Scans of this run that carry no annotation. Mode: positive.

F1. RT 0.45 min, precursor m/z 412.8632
(80.949,36.65), (82.945,19.17)
(90.977,18.41), (171.005,14.42)
(189.016,31.57), (232.928,66.46)
(250.939,100.00), (273.954,16.69)
(301.141,48.27), (328.080,25.05)

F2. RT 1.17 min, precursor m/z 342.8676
(80.948,100.00), (89.060,4.02)
(90.977,49.73), (133.086,2.24)
(148.935,3.98), (158.964,8.34)
(216.923,3.77), (283.070,24.76)
(284.073,9.97), (285.066,4.14)

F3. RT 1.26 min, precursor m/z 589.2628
(51.909,6.23), (80.948,6.26)
(216.923,3.95), (293.137,41.87)
(294.141,3.63), (319.117,15.33)
(441.201,17.30), (467.181,100.00)
(468.184,20.75), (589.265,66.60)

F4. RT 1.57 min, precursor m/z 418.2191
(119.086,100.00), (120.089,68.31)
(121.092,17.49)

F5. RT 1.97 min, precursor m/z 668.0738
(156.044,26.54), (241.967,15.48)
(293.079,21.00), (377.012,16.96)
(400.027,13.20), (409.000,100.00)
(410.001,19.93), (413.031,16.05)
(516.053,25.73), (534.063,24.87)

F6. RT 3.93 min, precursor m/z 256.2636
(84.960,15.39), (102.971,6.11)
(120.981,7.64), (176.938,15.76)
(194.949,11.70), (204.934,32.18)
(222.944,34.23), (232.928,49.95)
(250.939,62.65), (256.263,100.00)

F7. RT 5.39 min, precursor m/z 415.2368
(119.086,5.98), (149.012,5.53)
(178.020,4.17), (295.194,12.95)
(313.205,100.00), (314.208,14.99)
(331.216,65.72), (332.219,9.69)
(336.221,4.43), (354.231,3.02)

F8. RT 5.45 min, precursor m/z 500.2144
(105.070,10.12), (236.149,14.94)
(353.267,17.41), (425.151,39.97)
(426.155,9.66), (441.183,8.83)
(443.163,100.00), (444.167,23.86)
(453.184,11.63), (466.179,17.48)

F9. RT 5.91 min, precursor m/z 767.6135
(84.081,4.23), (123.117,12.51)
(146.118,100.00), (147.121,4.64)
(172.133,4.91), (283.262,3.30)
(340.321,28.61), (341.324,4.65)
(346.223,3.10), (767.612,4.22)

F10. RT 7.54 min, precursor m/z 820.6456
(271.097,16.25), (337.143,10.95)
(365.139,30.91), (366.141,5.51)
(375.195,6.46), (393.206,10.14)
(421.201,100.00), (422.205,18.66)
(477.264,30.76), (478.267,7.24)

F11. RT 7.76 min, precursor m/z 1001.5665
(91.058,32.23), (119.086,100.00)
(167.056,12.55), (285.010,17.74)
(299.061,19.10), (355.070,17.48)
(357.068,11.98), (359.028,20.51)
(360.029,12.56), (361.026,13.02)

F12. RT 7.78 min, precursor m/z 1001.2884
(91.058,39.55), (119.086,100.00)
(167.056,16.58), (285.010,24.33)
(299.062,23.99), (355.070,23.63)
(357.068,16.30), (359.028,28.05)
(360.029,15.37), (361.026,16.93)

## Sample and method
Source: Mus musculus
Instrument: Q Exactive Plus
This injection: strain: Neuro-2a; treatment: imidacloprid; material: cells
Dataset: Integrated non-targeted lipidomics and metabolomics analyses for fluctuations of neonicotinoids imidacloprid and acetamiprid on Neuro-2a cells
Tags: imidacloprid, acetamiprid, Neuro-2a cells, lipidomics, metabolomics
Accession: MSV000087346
